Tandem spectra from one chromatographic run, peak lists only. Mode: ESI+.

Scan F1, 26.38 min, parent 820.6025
BEGIN PEAKS
301.273 / 8
327.197 / 8
343.208 / 11
347.248 / 25
387.264 / 11
388.276 / 8
401.243 / 10
423.320 / 8
424.317 / 8
453.238 / 7
575.379 / 7
635.465 / 8
657.402 / 7
687.391 / 8
803.573 / 19
804.569 / 29
807.576 / 7
820.602 / 100
END PEAKS

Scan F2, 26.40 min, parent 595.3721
BEGIN PEAKS
103.053 / 6
105.069 / 100
106.071 / 13
174.128 / 6
315.151 / 6
329.182 / 9
331.176 / 7
345.206 / 6
349.172 / 8
357.197 / 8
373.210 / 11
397.211 / 6
441.254 / 6
522.293 / 6
530.316 / 7
575.376 / 7
592.372 / 7
593.466 / 7
END PEAKS

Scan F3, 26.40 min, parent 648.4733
BEGIN PEAKS
133.087 / 6
299.223 / 7
305.244 / 8
333.189 / 6
347.245 / 11
349.264 / 11
373.187 / 6
386.246 / 6
409.269 / 5
462.338 / 6
465.251 / 5
491.297 / 14
631.445 / 53
632.445 / 29
633.445 / 7
645.482 / 6
646.416 / 15
648.468 / 100
END PEAKS

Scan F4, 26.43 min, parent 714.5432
BEGIN PEAKS
299.264 / 4
319.198 / 3
332.219 / 8
333.219 / 3
372.243 / 16
373.247 / 4
388.277 / 5
389.291 / 5
444.335 / 100
445.340 / 40
446.341 / 8
523.458 / 4
697.509 / 3
698.515 / 3
714.535 / 25
END PEAKS

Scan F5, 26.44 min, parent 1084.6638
BEGIN PEAKS
105.070 / 57
106.067 / 4
121.058 / 4
329.192 / 27
330.193 / 10
343.143 / 4
347.110 / 3
347.241 / 3
371.225 / 3
373.214 / 6
502.178 / 3
544.369 / 6
630.365 / 3
688.394 / 3
1067.633 / 3
1069.567 / 4
1082.738 / 4
1084.654 / 100
END PEAKS

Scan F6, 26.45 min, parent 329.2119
BEGIN PEAKS
95.079 / 29
106.061 / 27
107.053 / 24
108.037 / 23
116.052 / 24
117.052 / 55
130.092 / 34
130.167 / 23
145.064 / 32
171.088 / 37
269.193 / 100
271.138 / 35
282.106 / 24
296.158 / 26
301.177 / 40
307.174 / 24
312.202 / 33
314.230 / 23
END PEAKS

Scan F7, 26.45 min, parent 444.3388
BEGIN PEAKS
117.059 / 18
130.061 / 18
145.063 / 21
173.062 / 16
256.150 / 12
272.133 / 12
293.195 / 12
315.173 / 17
339.179 / 14
347.251 / 19
356.220 / 19
371.229 / 18
372.240 / 45
373.271 / 12
412.285 / 12
425.298 / 14
427.278 / 20
442.438 / 100
END PEAKS

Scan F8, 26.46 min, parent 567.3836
BEGIN PEAKS
105.065 / 52
106.063 / 26
271.221 / 56
291.221 / 36
292.228 / 38
347.238 / 28
349.239 / 34
363.292 / 27
371.204 / 31
387.276 / 45
396.179 / 30
413.250 / 33
431.249 / 39
521.328 / 31
553.425 / 28
564.333 / 36
565.349 / 54
565.503 / 100
END PEAKS

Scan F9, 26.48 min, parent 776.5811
BEGIN PEAKS
133.093 / 2
339.095 / 2
353.225 / 3
387.273 / 2
388.275 / 2
409.274 / 2
423.311 / 3
500.287 / 2
569.311 / 2
590.325 / 2
592.356 / 2
605.540 / 7
606.548 / 2
715.522 / 2
759.549 / 23
760.556 / 12
763.510 / 6
776.571 / 100
END PEAKS

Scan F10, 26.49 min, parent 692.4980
BEGIN PEAKS
291.229 / 4
299.252 / 5
305.250 / 5
345.203 / 4
347.248 / 15
348.246 / 6
349.275 / 3
353.219 / 2
369.230 / 2
535.312 / 4
551.506 / 4
657.462 / 3
675.468 / 25
676.473 / 14
677.469 / 3
690.333 / 3
690.500 / 3
692.494 / 100
END PEAKS

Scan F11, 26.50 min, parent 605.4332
BEGIN PEAKS
307.215 / 23
308.222 / 14
333.194 / 25
357.228 / 18
371.248 / 11
372.250 / 15
373.232 / 11
387.281 / 59
388.272 / 14
447.258 / 13
448.252 / 11
506.313 / 100
507.322 / 31
577.395 / 11
587.415 / 57
588.417 / 30
589.401 / 17
603.380 / 21
END PEAKS

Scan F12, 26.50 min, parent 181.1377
BEGIN PEAKS
91.051 / 48
92.057 / 24
93.055 / 33
94.060 / 20
97.021 / 11
102.031 / 12
103.055 / 27
104.049 / 29
106.058 / 63
115.056 / 32
117.057 / 31
118.062 / 100
119.067 / 14
130.072 / 29
131.064 / 25
141.088 / 13
143.073 / 12
165.070 / 13
END PEAKS

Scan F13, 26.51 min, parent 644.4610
BEGIN PEAKS
107.049 / 17
273.210 / 16
291.215 / 19
313.221 / 17
347.225 / 17
372.243 / 19
387.266 / 24
397.219 / 17
411.357 / 24
429.298 / 18
433.309 / 19
459.279 / 47
471.260 / 16
475.283 / 27
627.450 / 16
631.435 / 100
641.390 / 71
642.385 / 58
END PEAKS

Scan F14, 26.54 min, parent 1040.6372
BEGIN PEAKS
105.069 / 48
106.069 / 3
119.039 / 2
131.080 / 3
133.088 / 5
270.028 / 2
311.163 / 2
327.182 / 2
329.193 / 16
330.193 / 4
337.219 / 2
373.212 / 4
441.270 / 5
497.269 / 2
765.782 / 2
955.708 / 2
1023.607 / 3
1040.636 / 100
END PEAKS

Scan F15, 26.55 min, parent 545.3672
BEGIN PEAKS
103.056 / 21
105.069 / 36
121.061 / 23
174.127 / 38
291.233 / 58
331.207 / 24
335.262 / 34
343.222 / 20
371.234 / 31
373.237 / 23
377.212 / 26
399.279 / 20
403.233 / 100
404.224 / 28
524.226 / 21
529.373 / 100
530.370 / 30
545.367 / 56
END PEAKS

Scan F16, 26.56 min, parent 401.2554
BEGIN PEAKS
144.075 / 2
277.212 / 4
295.225 / 1
300.269 / 2
329.173 / 2
345.198 / 6
346.209 / 2
354.251 / 1
356.185 / 5
357.198 / 3
365.296 / 1
371.215 / 6
372.211 / 3
385.244 / 3
387.230 / 3
399.115 / 1
399.281 / 7
401.260 / 100
END PEAKS

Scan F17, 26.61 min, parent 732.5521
BEGIN PEAKS
174.126 / 1
301.273 / 4
309.187 / 1
347.246 / 3
353.215 / 1
359.239 / 2
387.272 / 4
388.274 / 1
547.338 / 4
579.328 / 1
597.356 / 1
700.399 / 1
715.520 / 31
716.522 / 12
719.494 / 4
729.432 / 3
730.467 / 3
732.544 / 100
END PEAKS

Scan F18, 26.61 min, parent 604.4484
BEGIN PEAKS
134.093 / 14
305.253 / 23
307.218 / 25
333.193 / 89
334.190 / 29
386.236 / 14
387.286 / 26
401.250 / 20
432.299 / 33
447.275 / 20
506.317 / 76
507.316 / 46
569.402 / 15
577.391 / 26
587.402 / 73
588.419 / 36
589.395 / 20
604.440 / 100
END PEAKS

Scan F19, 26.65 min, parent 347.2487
BEGIN PEAKS
106.065 / 2
117.053 / 2
118.066 / 4
132.075 / 3
134.095 / 2
144.077 / 2
158.095 / 1
174.128 / 2
287.150 / 2
289.161 / 2
301.168 / 2
316.186 / 2
317.199 / 3
331.216 / 19
332.226 / 3
333.195 / 1
345.252 / 3
347.249 / 100
END PEAKS

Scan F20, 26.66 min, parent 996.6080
BEGIN PEAKS
105.069 / 94
106.078 / 5
121.064 / 6
131.087 / 6
269.147 / 9
328.177 / 6
329.184 / 34
330.186 / 6
347.246 / 6
387.266 / 6
478.277 / 8
555.342 / 6
693.491 / 6
731.411 / 6
979.612 / 6
980.586 / 9
981.567 / 8
996.605 / 100
END PEAKS

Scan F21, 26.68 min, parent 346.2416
BEGIN PEAKS
117.059 / 8
118.061 / 7
119.093 / 6
132.076 / 12
144.080 / 8
158.093 / 7
174.125 / 13
289.138 / 7
290.128 / 6
291.185 / 9
300.167 / 11
301.166 / 10
315.189 / 8
317.207 / 21
318.207 / 6
331.217 / 100
332.221 / 28
346.243 / 26
END PEAKS

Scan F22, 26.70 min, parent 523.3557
BEGIN PEAKS
105.064 / 26
107.046 / 18
121.063 / 18
257.108 / 15
286.116 / 16
287.120 / 31
289.143 / 28
291.234 / 36
301.137 / 100
302.143 / 25
303.151 / 47
327.201 / 29
450.219 / 18
468.151 / 23
470.129 / 57
493.309 / 15
506.295 / 16
521.329 / 94
END PEAKS

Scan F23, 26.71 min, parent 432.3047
BEGIN PEAKS
106.060 / 7
109.094 / 4
120.037 / 4
277.178 / 3
293.208 / 3
303.138 / 4
333.191 / 10
357.190 / 4
377.185 / 6
386.195 / 4
387.228 / 6
388.280 / 7
395.211 / 4
413.266 / 6
415.252 / 8
416.235 / 5
430.408 / 10
432.306 / 100
END PEAKS

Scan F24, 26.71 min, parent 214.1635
BEGIN PEAKS
90.046 / 10
91.050 / 20
103.048 / 45
115.055 / 100
116.086 / 21
117.065 / 37
118.088 / 11
120.080 / 19
128.061 / 23
129.069 / 11
130.063 / 24
141.063 / 13
142.069 / 19
143.074 / 14
144.085 / 26
145.086 / 13
198.139 / 12
214.163 / 15
END PEAKS

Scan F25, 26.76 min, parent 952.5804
BEGIN PEAKS
105.069 / 93
106.068 / 30
131.083 / 26
317.157 / 30
354.203 / 30
357.226 / 28
359.246 / 28
360.261 / 47
365.100 / 26
449.290 / 25
459.138 / 25
481.312 / 29
629.044 / 26
709.484 / 33
793.634 / 100
853.150 / 31
936.556 / 72
937.576 / 49
END PEAKS

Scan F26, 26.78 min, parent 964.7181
BEGIN PEAKS
117.090 / 24
118.102 / 10
264.257 / 9
265.127 / 8
291.211 / 18
349.282 / 9
387.287 / 12
466.341 / 11
474.171 / 9
523.389 / 16
544.342 / 8
559.258 / 8
561.413 / 8
782.422 / 45
785.554 / 13
945.213 / 10
948.675 / 21
964.716 / 100
END PEAKS

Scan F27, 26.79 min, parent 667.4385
BEGIN PEAKS
265.132 / 31
305.163 / 46
306.166 / 17
319.182 / 100
320.182 / 39
321.199 / 78
322.196 / 26
347.248 / 36
348.252 / 17
361.230 / 19
363.247 / 46
364.243 / 12
438.252 / 19
492.296 / 23
493.298 / 11
611.375 / 89
612.379 / 37
667.434 / 65
END PEAKS

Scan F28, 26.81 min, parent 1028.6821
BEGIN PEAKS
131.069 / 4
133.085 / 3
264.235 / 4
307.178 / 3
347.240 / 4
351.235 / 4
371.161 / 4
413.277 / 5
418.418 / 3
425.206 / 4
448.274 / 3
508.288 / 8
532.303 / 4
596.358 / 5
599.419 / 4
618.313 / 6
716.355 / 4
1028.680 / 100
END PEAKS

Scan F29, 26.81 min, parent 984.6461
BEGIN PEAKS
121.065 / 9
145.090 / 7
277.251 / 7
291.239 / 12
292.226 / 14
293.258 / 7
307.683 / 8
315.106 / 9
385.262 / 8
527.155 / 8
537.188 / 12
609.676 / 8
662.600 / 9
689.462 / 8
720.402 / 8
739.481 / 9
799.426 / 10
984.656 / 100
END PEAKS

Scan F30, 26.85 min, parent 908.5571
BEGIN PEAKS
105.071 / 100
106.079 / 26
133.083 / 31
266.128 / 30
297.206 / 31
311.269 / 26
352.238 / 39
355.244 / 26
363.234 / 27
372.239 / 37
373.230 / 27
404.287 / 27
429.230 / 29
508.170 / 27
566.296 / 32
738.423 / 28
892.552 / 27
893.539 / 31
END PEAKS

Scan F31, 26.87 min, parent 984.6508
BEGIN PEAKS
119.076 / 6
121.063 / 10
131.073 / 9
135.102 / 6
291.235 / 19
367.133 / 5
367.255 / 6
387.272 / 9
388.269 / 6
430.219 / 9
452.159 / 6
473.309 / 9
488.827 / 7
557.366 / 8
646.345 / 8
704.833 / 6
967.602 / 9
984.653 / 100
END PEAKS

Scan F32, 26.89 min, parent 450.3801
BEGIN PEAKS
105.071 / 18
107.086 / 23
145.127 / 43
301.190 / 12
307.107 / 12
325.289 / 17
331.217 / 23
332.173 / 13
356.184 / 30
357.199 / 13
369.212 / 13
395.293 / 12
406.298 / 24
407.216 / 11
421.316 / 17
432.313 / 13
434.240 / 13
448.396 / 100
END PEAKS

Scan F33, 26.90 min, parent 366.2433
BEGIN PEAKS
95.082 / 3
105.067 / 4
121.104 / 4
123.079 / 2
174.101 / 2
266.154 / 4
292.169 / 5
294.178 / 12
308.202 / 20
309.214 / 3
336.227 / 9
347.245 / 4
350.251 / 3
351.231 / 3
352.226 / 46
353.230 / 8
364.304 / 3
366.243 / 100
END PEAKS

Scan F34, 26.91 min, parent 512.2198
BEGIN PEAKS
106.066 / 33
118.063 / 95
132.079 / 67
134.096 / 20
174.129 / 68
327.209 / 30
342.208 / 18
347.211 / 26
357.227 / 34
358.237 / 18
371.256 / 22
372.251 / 20
387.276 / 78
421.302 / 19
495.379 / 21
509.514 / 28
510.205 / 29
510.502 / 100
END PEAKS

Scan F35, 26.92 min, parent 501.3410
BEGIN PEAKS
105.061 / 15
291.232 / 14
297.194 / 20
312.238 / 15
313.230 / 14
359.211 / 19
418.188 / 26
428.263 / 13
441.297 / 21
443.246 / 14
461.175 / 29
468.271 / 15
483.333 / 14
485.335 / 20
498.257 / 13
498.494 / 19
499.338 / 100
501.347 / 65
END PEAKS

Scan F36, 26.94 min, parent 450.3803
BEGIN PEAKS
119.085 / 12
131.080 / 10
145.126 / 35
277.149 / 8
283.185 / 11
284.239 / 9
287.691 / 10
330.168 / 8
331.219 / 23
356.188 / 33
358.211 / 10
370.208 / 12
371.231 / 10
392.177 / 10
408.342 / 8
433.345 / 26
437.285 / 12
448.397 / 100
END PEAKS

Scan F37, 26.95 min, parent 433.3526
BEGIN PEAKS
105.068 / 100
132.077 / 73
134.102 / 41
266.187 / 37
291.211 / 64
318.216 / 43
326.104 / 41
349.167 / 55
360.272 / 42
361.242 / 44
375.078 / 57
377.195 / 70
400.296 / 38
401.290 / 75
402.221 / 79
415.239 / 69
417.259 / 46
431.350 / 90
END PEAKS

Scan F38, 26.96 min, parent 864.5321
BEGIN PEAKS
105.067 / 100
106.073 / 47
309.189 / 23
329.181 / 20
330.184 / 24
337.231 / 21
344.221 / 19
347.249 / 33
422.086 / 19
425.228 / 60
465.306 / 22
507.262 / 20
521.346 / 22
645.377 / 30
646.384 / 33
693.363 / 20
848.498 / 80
849.530 / 36
END PEAKS

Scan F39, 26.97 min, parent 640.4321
BEGIN PEAKS
127.037 / 4
281.286 / 3
407.318 / 4
425.326 / 28
426.331 / 8
443.336 / 100
444.341 / 24
445.344 / 4
END PEAKS

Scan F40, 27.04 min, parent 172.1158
BEGIN PEAKS
89.038 / 28
91.058 / 31
92.861 / 20
94.057 / 25
102.044 / 36
103.108 / 9
104.052 / 41
106.091 / 20
115.078 / 27
117.054 / 54
118.063 / 100
129.986 / 9
130.065 / 49
144.082 / 41
145.028 / 8
END PEAKS

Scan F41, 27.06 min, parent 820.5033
BEGIN PEAKS
105.068 / 100
106.075 / 26
329.176 / 15
357.140 / 12
403.233 / 23
419.267 / 22
421.319 / 17
423.302 / 12
425.205 / 14
635.463 / 23
687.376 / 14
699.420 / 22
700.421 / 19
701.418 / 12
803.440 / 15
804.481 / 73
805.474 / 16
820.505 / 99
END PEAKS

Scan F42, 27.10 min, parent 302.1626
BEGIN PEAKS
93.059 / 5
95.088 / 4
96.088 / 5
105.049 / 4
108.075 / 4
109.103 / 4
111.117 / 60
112.022 / 4
116.054 / 100
117.047 / 7
118.081 / 4
134.110 / 4
172.119 / 20
255.125 / 4
271.090 / 5
288.166 / 6
298.166 / 4
300.192 / 4
END PEAKS

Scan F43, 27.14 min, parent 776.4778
BEGIN PEAKS
105.069 / 100
133.080 / 6
269.139 / 6
283.163 / 5
329.197 / 11
330.192 / 6
353.213 / 6
425.218 / 6
477.282 / 10
551.320 / 18
552.321 / 8
605.548 / 12
655.386 / 36
656.383 / 28
759.450 / 26
760.449 / 31
761.433 / 9
776.479 / 79
END PEAKS

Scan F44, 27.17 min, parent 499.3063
BEGIN PEAKS
135.082 / 41
174.126 / 22
289.125 / 26
305.168 / 20
309.193 / 62
331.143 / 31
394.022 / 18
399.358 / 26
400.338 / 27
401.257 / 22
417.336 / 22
427.309 / 28
435.337 / 36
443.198 / 23
447.200 / 100
496.471 / 29
497.330 / 37
497.491 / 29
END PEAKS

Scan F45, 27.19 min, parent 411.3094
BEGIN PEAKS
158.097 / 46
175.111 / 33
256.174 / 52
264.740 / 35
281.135 / 36
291.247 / 50
292.190 / 36
308.218 / 34
330.131 / 49
337.157 / 35
377.247 / 34
383.242 / 72
393.289 / 64
394.182 / 37
395.359 / 55
398.196 / 54
409.288 / 100
409.370 / 93
END PEAKS

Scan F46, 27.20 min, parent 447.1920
BEGIN PEAKS
99.042 / 48
127.036 / 100
288.116 / 10
292.199 / 10
309.194 / 16
325.173 / 9
331.151 / 10
347.239 / 11
357.216 / 15
358.242 / 17
369.236 / 10
387.280 / 93
388.278 / 22
389.289 / 13
399.188 / 12
427.302 / 13
445.319 / 49
447.194 / 47
END PEAKS

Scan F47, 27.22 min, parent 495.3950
BEGIN PEAKS
95.082 / 22
106.066 / 41
267.183 / 22
287.114 / 27
302.147 / 23
314.198 / 23
315.130 / 33
347.231 / 25
385.243 / 31
398.280 / 21
416.260 / 22
439.223 / 22
445.314 / 24
447.292 / 33
467.334 / 21
492.460 / 27
493.300 / 76
493.458 / 100
END PEAKS

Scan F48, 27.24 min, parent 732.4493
BEGIN PEAKS
105.070 / 100
106.074 / 18
329.182 / 9
373.224 / 10
387.272 / 9
507.296 / 44
508.302 / 14
591.526 / 10
596.337 / 7
611.356 / 78
612.366 / 52
613.356 / 7
715.422 / 54
716.428 / 27
717.436 / 9
729.517 / 9
730.466 / 8
732.443 / 78
END PEAKS

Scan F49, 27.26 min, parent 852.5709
BEGIN PEAKS
133.080 / 21
135.079 / 19
274.226 / 24
288.024 / 20
290.229 / 18
292.256 / 21
319.173 / 34
347.238 / 20
354.186 / 23
375.231 / 38
387.266 / 34
423.295 / 49
433.319 / 21
436.375 / 19
477.227 / 22
714.307 / 19
822.503 / 20
852.564 / 100
END PEAKS

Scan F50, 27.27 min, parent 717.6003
BEGIN PEAKS
130.160 / 17
174.126 / 2
271.221 / 10
272.218 / 4
371.239 / 3
373.230 / 10
374.225 / 3
387.271 / 3
388.270 / 3
504.320 / 2
544.363 / 3
545.343 / 2
546.347 / 9
547.343 / 5
612.345 / 2
715.323 / 2
715.533 / 4
717.595 / 100
END PEAKS

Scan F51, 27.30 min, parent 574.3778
BEGIN PEAKS
357.226 / 5
371.241 / 7
385.241 / 8
387.247 / 9
388.253 / 6
401.263 / 6
488.271 / 5
514.281 / 4
518.320 / 6
528.321 / 4
529.307 / 5
544.331 / 100
545.336 / 39
546.344 / 8
559.352 / 16
560.360 / 10
572.364 / 6
574.378 / 68
END PEAKS

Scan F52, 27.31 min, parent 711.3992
BEGIN PEAKS
174.124 / 3
281.159 / 2
299.237 / 2
347.244 / 4
368.221 / 2
388.266 / 2
413.176 / 4
414.180 / 2
453.197 / 3
467.253 / 3
523.461 / 7
524.460 / 2
537.492 / 2
680.463 / 2
694.387 / 2
708.472 / 3
709.469 / 4
711.392 / 100
END PEAKS

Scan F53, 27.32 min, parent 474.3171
BEGIN PEAKS
105.068 / 21
106.061 / 15
118.067 / 19
132.081 / 25
159.097 / 14
174.125 / 30
267.145 / 12
291.235 / 59
292.228 / 17
305.241 / 24
315.182 / 52
329.200 / 19
331.220 / 15
349.226 / 100
350.229 / 16
437.336 / 12
455.339 / 40
472.366 / 30
END PEAKS

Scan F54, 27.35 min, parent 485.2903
BEGIN PEAKS
91.053 / 32
103.050 / 28
105.068 / 100
106.075 / 36
107.073 / 17
133.103 / 49
283.178 / 21
284.175 / 45
299.140 / 20
300.160 / 16
312.236 / 33
466.134 / 58
466.462 / 44
467.137 / 50
468.122 / 23
482.438 / 54
483.287 / 41
483.480 / 60
END PEAKS

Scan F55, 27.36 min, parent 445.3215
BEGIN PEAKS
106.059 / 12
118.058 / 39
132.084 / 16
144.075 / 13
145.083 / 12
184.106 / 13
297.143 / 12
315.237 / 16
357.224 / 14
387.273 / 55
388.282 / 17
389.250 / 11
413.272 / 31
414.275 / 12
415.210 / 15
427.323 / 15
442.440 / 17
443.331 / 100
END PEAKS

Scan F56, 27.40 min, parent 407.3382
BEGIN PEAKS
115.055 / 30
126.129 / 20
157.085 / 20
270.029 / 21
305.712 / 20
308.242 / 20
309.147 / 20
310.122 / 20
313.137 / 21
330.067 / 22
335.130 / 21
345.188 / 34
351.161 / 22
359.238 / 23
371.252 / 20
374.202 / 21
405.335 / 37
407.341 / 100
END PEAKS

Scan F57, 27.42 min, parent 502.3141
BEGIN PEAKS
91.050 / 23
93.068 / 5
104.062 / 6
105.070 / 18
107.087 / 8
109.069 / 8
111.076 / 21
127.076 / 13
133.102 / 100
134.103 / 11
147.083 / 4
149.092 / 17
153.091 / 4
337.201 / 24
338.206 / 6
485.287 / 17
486.305 / 6
500.443 / 6
END PEAKS

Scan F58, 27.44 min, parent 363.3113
BEGIN PEAKS
117.075 / 21
132.107 / 33
133.082 / 46
260.116 / 31
265.130 / 24
274.152 / 21
275.120 / 28
290.151 / 30
295.240 / 28
305.157 / 94
315.177 / 43
316.158 / 27
328.662 / 22
339.729 / 22
347.237 / 100
358.730 / 22
361.067 / 54
361.231 / 91
END PEAKS

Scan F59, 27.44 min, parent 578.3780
BEGIN PEAKS
118.063 / 13
132.079 / 16
174.129 / 25
175.136 / 5
347.247 / 100
348.253 / 26
349.256 / 4
403.263 / 4
562.361 / 3
576.384 / 7
578.371 / 20
END PEAKS

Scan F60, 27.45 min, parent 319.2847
BEGIN PEAKS
99.039 / 19
118.056 / 25
132.078 / 18
144.075 / 19
207.106 / 25
261.151 / 18
265.148 / 30
272.205 / 100
273.215 / 44
277.222 / 52
280.177 / 21
281.180 / 23
290.086 / 22
305.186 / 20
307.218 / 21
308.238 / 24
317.107 / 31
317.206 / 37
END PEAKS

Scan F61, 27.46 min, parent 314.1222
BEGIN PEAKS
102.043 / 2
105.031 / 1
115.054 / 1
130.037 / 1
134.017 / 1
145.062 / 2
160.075 / 1
175.010 / 1
176.079 / 1
190.011 / 2
205.031 / 1
208.894 / 1
217.022 / 1
232.045 / 1
234.060 / 1
272.192 / 1
312.357 / 2
314.119 / 100
END PEAKS

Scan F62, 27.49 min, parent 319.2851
BEGIN PEAKS
102.039 / 33
118.060 / 55
130.076 / 31
132.078 / 39
142.072 / 36
158.075 / 31
200.152 / 42
265.156 / 44
272.195 / 100
274.161 / 49
277.230 / 39
281.221 / 37
281.690 / 31
282.199 / 30
289.168 / 39
308.227 / 34
308.715 / 38
317.115 / 34
END PEAKS

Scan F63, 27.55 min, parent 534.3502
BEGIN PEAKS
132.079 / 11
174.128 / 11
265.132 / 10
305.165 / 6
321.200 / 7
347.245 / 8
361.227 / 7
363.241 / 10
448.237 / 12
462.256 / 9
463.261 / 23
464.262 / 9
478.284 / 100
479.288 / 36
480.289 / 7
518.349 / 5
519.323 / 8
534.347 / 54
END PEAKS

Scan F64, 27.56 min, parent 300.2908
BEGIN PEAKS
97.098 / 12
104.048 / 12
109.103 / 17
110.135 / 12
118.065 / 22
123.116 / 12
130.061 / 16
133.086 / 17
171.100 / 10
270.273 / 12
282.133 / 15
282.274 / 68
283.155 / 17
283.262 / 100
284.268 / 24
287.705 / 14
289.130 / 14
298.268 / 12
END PEAKS

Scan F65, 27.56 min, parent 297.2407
BEGIN PEAKS
93.033 / 6
105.071 / 20
109.085 / 9
116.060 / 12
118.061 / 44
119.068 / 10
132.078 / 11
144.072 / 10
145.076 / 9
158.095 / 18
198.122 / 12
263.228 / 9
271.122 / 7
271.224 / 6
281.096 / 10
282.164 / 8
283.249 / 14
297.237 / 100
END PEAKS

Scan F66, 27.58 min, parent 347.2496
BEGIN PEAKS
106.066 / 2
117.058 / 3
118.063 / 11
130.064 / 2
132.080 / 14
134.096 / 3
144.081 / 4
145.087 / 3
158.098 / 4
159.103 / 2
174.130 / 5
301.169 / 1
302.175 / 2
317.202 / 8
318.203 / 2
331.218 / 3
332.225 / 1
347.249 / 100
END PEAKS

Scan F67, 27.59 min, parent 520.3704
BEGIN PEAKS
106.065 / 4
117.057 / 4
118.064 / 21
130.064 / 3
131.073 / 4
132.080 / 51
133.083 / 5
144.080 / 9
145.088 / 10
146.095 / 3
158.096 / 5
159.103 / 9
174.131 / 100
175.134 / 13
347.248 / 73
348.250 / 19
504.336 / 4
END PEAKS

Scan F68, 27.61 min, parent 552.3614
BEGIN PEAKS
118.069 / 21
132.080 / 31
158.093 / 10
174.130 / 47
331.219 / 20
347.247 / 100
348.248 / 24
363.235 / 14
365.172 / 11
377.226 / 49
464.236 / 10
478.288 / 14
494.288 / 58
495.286 / 28
496.299 / 13
535.321 / 17
550.339 / 93
552.356 / 27
END PEAKS

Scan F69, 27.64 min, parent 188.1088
BEGIN PEAKS
91.053 / 9
92.051 / 9
102.047 / 14
103.051 / 72
104.051 / 35
105.059 / 8
115.060 / 56
117.062 / 24
118.066 / 24
128.048 / 17
129.058 / 17
130.069 / 41
131.074 / 9
135.029 / 8
143.068 / 22
144.083 / 88
145.086 / 100
173.083 / 35
END PEAKS

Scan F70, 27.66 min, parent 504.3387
BEGIN PEAKS
97.047 / 13
105.066 / 17
106.073 / 20
118.069 / 15
131.073 / 18
132.081 / 54
133.091 / 20
174.136 / 25
174.183 / 30
316.703 / 12
323.173 / 12
331.214 / 33
333.150 / 29
339.279 / 14
371.250 / 19
485.310 / 15
502.306 / 18
502.434 / 100
END PEAKS

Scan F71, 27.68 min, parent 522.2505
BEGIN PEAKS
105.066 / 4
106.064 / 5
117.057 / 5
118.065 / 29
130.062 / 5
132.080 / 50
133.083 / 5
144.080 / 7
145.087 / 9
146.097 / 4
159.105 / 4
174.130 / 57
175.133 / 8
317.200 / 4
347.249 / 100
348.251 / 35
349.251 / 5
522.251 / 50
END PEAKS

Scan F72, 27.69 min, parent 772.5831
BEGIN PEAKS
157.117 / 4
215.159 / 4
271.240 / 5
331.242 / 6
347.249 / 90
348.252 / 30
349.238 / 5
371.240 / 5
387.285 / 4
417.312 / 4
423.310 / 16
424.317 / 6
425.223 / 4
755.581 / 9
756.540 / 8
756.859 / 4
765.857 / 7
772.573 / 100
END PEAKS

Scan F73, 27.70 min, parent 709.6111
BEGIN PEAKS
109.101 / 3
130.158 / 16
271.219 / 9
347.249 / 9
348.253 / 6
363.247 / 2
371.246 / 4
388.278 / 2
523.471 / 6
565.518 / 15
566.524 / 26
567.522 / 6
614.432 / 4
689.486 / 5
690.488 / 4
706.497 / 26
707.483 / 31
709.603 / 100
END PEAKS

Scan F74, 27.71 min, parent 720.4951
BEGIN PEAKS
291.230 / 4
299.259 / 3
316.218 / 4
319.186 / 3
331.210 / 3
347.244 / 6
371.235 / 4
375.241 / 16
376.241 / 7
387.272 / 7
527.282 / 3
548.366 / 12
577.516 / 3
677.460 / 4
703.447 / 5
717.462 / 6
718.502 / 10
720.488 / 100
END PEAKS

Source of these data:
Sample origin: Bacteria (unidentified marine isolate)
MS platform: micrOTOF-Q II
Study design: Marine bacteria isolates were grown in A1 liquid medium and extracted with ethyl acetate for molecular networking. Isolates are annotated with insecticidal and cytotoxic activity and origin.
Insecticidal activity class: C
Material: bacterial culture extract
Setting: cnidarian-associated
Medium: A1 liquid medium
Extract: ethyl acetate
Method: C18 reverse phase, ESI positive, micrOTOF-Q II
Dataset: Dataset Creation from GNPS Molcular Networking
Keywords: Marine, Bacteria
